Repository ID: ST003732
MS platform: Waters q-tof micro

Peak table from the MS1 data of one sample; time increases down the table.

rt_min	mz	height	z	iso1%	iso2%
1.19	688.530	6.8e2	-	-	-
1.19	408.339	4.8e2	-	-	-
1.20	658.507	9.2e2	-	-	-
1.20	407.338	6.3e2	-	-	-
1.20	239.146	6.2e2	-	-	-
1.20	539.416	5.0e2	-	-	-
1.20	465.380	7.6e2	1	29	-
1.20	376.315	5.2e2	-	-	-
1.20	400.167	4.7e2	-	-	-
1.20	311.164	1.1e3	1	21	-
1.20	130.159	5.2e2	-	-	-
1.20	392.300	5.0e2	-	-	-
1.21	374.302	9.6e2	-	-	-
1.21	425.368	6.1e2	-	-	-
1.21	139.123	5.8e2	-	-	-
1.21	353.325	4.6e2	-	-	-
1.21	144.982	8.8e2	-	-	-
1.21	125.986	7.2e2	-	-	-
1.21	283.262	6.1e2	-	-	-
1.22	390.280	1.2e3	-	-	-
1.22	570.456	1.1e3	-	-	-
1.22	335.293	5.7e2	-	-	-
1.22	495.388	1.2e3	-	-	-
1.22	452.368	9.8e2	-	-	-
1.22	425.376	7.3e2	-	-	-
1.22	195.122	6.4e2	-	-	-
1.22	469.389	1.0e3	-	-	-
1.22	326.385	8.7e2	-	-	-
1.24	834.609	6.7e2	-	-	-
1.24	175.148	6.1e2	-	-	-
1.24	396.250	7.5e2	-	-	-
1.24	791.592	5.3e2	-	-	-
1.24	374.303	4.7e2	-	-	-
1.24	438.384	4.7e2	-	-	-
1.24	279.093	5.1e2	-	-	-
1.24	283.174	4.9e2	-	-	-
1.25	228.196	6.8e2	-	-	-
1.25	326.379	5.5e2	-	-	-
1.25	615.486	5.1e2	-	-	-
1.25	250.178	4.5e2	-	-	-
